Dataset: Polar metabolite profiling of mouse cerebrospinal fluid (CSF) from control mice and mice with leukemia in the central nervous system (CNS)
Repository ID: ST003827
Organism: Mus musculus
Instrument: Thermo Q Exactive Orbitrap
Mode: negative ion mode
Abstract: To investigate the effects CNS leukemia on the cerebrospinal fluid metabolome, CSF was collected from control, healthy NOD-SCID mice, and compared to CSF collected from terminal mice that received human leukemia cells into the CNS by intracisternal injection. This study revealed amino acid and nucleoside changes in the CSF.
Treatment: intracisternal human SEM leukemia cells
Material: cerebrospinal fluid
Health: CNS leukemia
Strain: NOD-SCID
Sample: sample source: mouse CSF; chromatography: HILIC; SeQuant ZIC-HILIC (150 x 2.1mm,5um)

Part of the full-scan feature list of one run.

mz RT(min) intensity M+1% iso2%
216.933 3.49 6.3e5 - -
126.020 3.49 6.1e5 - -
183.030 3.49 5.0e5 - -
147.030 3.52 3.1e6 - -
151.963 3.52 1.3e6 - -
168.002 3.52 6.7e5 - -
126.987 3.52 6.2e5 - -
322.981 3.52 5.4e5 - -
275.041 3.54 4.7e6 - -
385.042 3.54 1.4e6 - -
348.981 3.54 1.0e6 - -
170.010 3.54 4.6e6 - -
319.970 3.54 1.3e6 - -
75.009 3.54 1.1e6 - -
260.923 3.54 9.2e5 - -
462.900 3.54 8.5e5 - -
886.858 3.54 8.1e5 - -
290.979 3.54 6.3e5 - -
165.993 3.54 6.1e5 - -
168.966 3.54 6.0e5 - -
174.077 3.54 5.9e5 - -
876.868 3.54 5.2e5 - -
243.051 3.54 4.8e5 - -
139.004 3.54 4.7e5 - -
150.986 3.54 4.6e5 - -
96.999 3.54 4.0e5 - -
552.936 3.56 2.7e6 20 24
153.993 3.57 2.5e6 - -
430.928 3.57 2.1e6 - -
412.956 3.57 2.1e6 - -
213.004 3.57 1.9e6 - -
152.971 3.57 1.9e6 - -
228.052 3.57 1.7e6 - -
274.985 3.57 1.4e6 - -
855.890 3.57 1.1e6 - -
183.066 3.57 9.5e5 - -
168.030 3.57 8.8e5 - -
276.044 3.57 7.4e5 - -
414.920 3.57 7.1e5 - -
121.983 3.57 7.0e5 - -
177.997 3.57 6.5e5 - -
125.072 3.57 5.0e5 - -
154.070 3.60 4.8e5 - -
163.113 3.60 4.0e5 - -
426.968 3.62 2.6e6 - -
340.954 3.62 2.2e6 - -
856.884 3.62 9.2e5 - -
227.068 3.62 8.4e5 - -
133.041 3.62 8.0e5 - -
400.949 3.62 6.2e5 - -
123.011 3.62 5.7e5 - -
426.985 3.62 4.5e5 - -
431.933 3.62 4.5e5 - -
101.024 3.65 2.6e6 - -
123.009 3.65 1.9e6 - -
183.078 3.65 1.2e6 - -
154.993 3.65 4.3e5 - -
426.962 3.67 1.6e6 - -
367.971 3.67 1.2e6 - -
111.056 3.67 3.2e6 - -
124.040 3.67 1.0e6 - -
426.977 3.67 9.4e5 - -
430.940 3.67 9.1e5 - -
844.897 3.67 8.4e5 - -
395.170 3.67 6.3e5 - -
293.078 3.67 5.5e5 - -
293.953 3.67 4.7e5 - -
81.046 3.67 4.6e5 - -
231.955 3.67 4.3e5 - -
196.007 3.67 4.3e5 - -
142.963 3.70 2.7e6 - -
854.887 3.70 2.4e6 - -
261.959 3.70 1.3e6 - -
153.007 3.70 1.0e6 - -
106.736 3.70 7.3e5 - -
169.008 3.70 6.9e5 - -
523.962 3.70 5.1e5 - -
291.957 3.73 3.1e6 - -
339.961 3.73 2.0e6 - -
255.063 3.73 1.2e6 - -
229.036 3.73 1.0e6 - -
184.062 3.73 9.1e5 - -
825.913 3.73 8.4e5 - -
291.949 3.73 5.2e5 - -
232.986 3.73 5.1e5 - -
94.996 3.73 5.0e5 - -
148.023 3.73 4.5e5 - -
266.036 3.75 4.7e5 - -
153.993 3.75 4.4e6 - -
145.014 3.75 2.6e6 - -
230.947 3.75 1.9e6 - -
131.024 3.75 1.4e6 - -
156.966 3.75 1.1e6 - -
185.046 3.75 8.2e5 - -
322.989 3.75 6.9e5 - -
308.960 3.75 4.9e5 - -
170.958 3.78 2.2e6 - -
83.014 3.78 1.9e6 - -
384.944 3.78 1.4e6 - -
267.032 3.78 1.4e6 - -
102.028 3.78 1.1e6 - -
229.954 3.78 1.0e6 - -
167.005 3.78 7.2e5 - -
372.957 3.78 4.9e5 - -
823.916 3.81 4.9e6 - -
87.009 3.81 2.5e6 - -
127.004 3.81 2.3e6 - -
416.948 3.81 2.3e6 - -
109.041 3.81 1.5e6 - -
112.012 3.81 9.2e5 - -
156.001 3.81 7.2e5 - -
289.954 3.83 3.0e6 - -
212.965 3.83 2.9e6 - -
153.988 3.83 2.0e6 - -
185.961 3.83 1.9e6 - -
128.964 3.83 1.7e6 - -
257.873 3.83 9.9e5 - -
310.978 3.83 7.1e5 - -
620.953 3.83 6.9e5 - -
136.004 3.86 2.2e6 - -
198.002 3.86 1.4e6 - -
255.063 3.86 1.3e6 - -
394.909 3.86 1.0e6 - -
302.967 3.86 6.5e5 - -
275.013 3.86 6.2e5 - -
394.752 3.89 2.2e6 - -
257.869 3.89 1.3e6 - -
100.012 3.89 9.6e5 - -
150.990 3.91 2.2e6 - -
171.015 3.91 1.6e6 - -
795.940 3.91 1.3e6 - -
234.970 3.91 1.1e6 - -
261.990 3.91 9.0e5 - -
228.996 3.94 9.8e5 - -
259.963 3.94 9.0e5 - -
618.957 3.97 4.7e6 - -
243.985 3.97 1.2e6 - -
824.912 3.99 3.5e6 - -
155.967 3.99 2.5e6 - -
138.968 3.99 2.0e6 - -
151.051 3.99 1.6e6 - -
394.762 4.02 2.2e6 - -
200.013 4.02 2.0e6 - -
383.952 4.02 1.3e6 - -
395.176 4.04 3.5e6 - -
258.092 4.04 2.8e6 - -
138.988 4.04 2.6e6 - -
154.003 4.04 2.5e6 - -
156.001 4.04 2.0e6 - -
108.004 4.04 1.0e6 - -
307.129 4.04 7.8e5 - -
619.960 4.06 1.1e6 - -
262.983 4.07 2.3e6 - -
243.990 4.07 9.1e5 - -
229.016 4.10 1.7e6 - -
394.886 4.10 1.4e6 - -
275.013 4.10 7.9e5 - -
258.004 4.12 3.5e6 - -
258.095 4.12 3.2e6 - -
395.181 4.12 2.8e6 - -
307.004 4.12 2.6e6 - -
201.021 4.12 2.4e6 - -
226.009 4.12 1.4e6 - -
156.959 4.15 3.8e6 - -
111.994 4.15 2.7e6 - -
184.023 4.15 1.3e6 - -
394.759 4.18 3.6e6 - -
181.992 4.18 3.5e6 - -
202.987 4.18 2.1e6 - -
140.990 4.18 1.7e6 - -
178.988 4.18 1.4e6 - -
261.959 4.18 1.3e6 - -
228.008 4.20 1.5e6 - -
245.039 4.20 1.4e6 - -
205.974 4.20 1.3e6 - -
123.986 4.23 3.0e6 - -
139.985 4.23 2.5e6 - -
82.996 4.23 2.2e6 - -
395.015 4.23 2.0e6 - -
258.008 4.23 1.5e6 - -
307.000 4.25 1.5e6 - -
80.965 4.26 1.2e6 - -
153.989 4.28 3.0e6 - -
395.996 4.28 2.5e6 - -
145.014 4.28 2.3e6 - -
88.105 4.28 1.9e6 - -
286.972 4.28 1.0e6 - -
395.008 4.31 3.6e6 - -
103.040 4.31 3.4e6 - -
257.956 4.31 2.6e6 - -
262.983 4.31 2.4e6 - -
122.007 4.31 2.1e6 - -
212.018 4.31 1.3e6 - -
228.008 4.36 2.0e6 - -
201.021 4.39 3.6e6 - -
226.009 4.39 2.8e6 - -
184.023 4.39 2.8e6 - -
156.959 4.39 2.7e6 - -
243.985 4.39 1.7e6 - -
302.015 4.39 1.7e6 - -
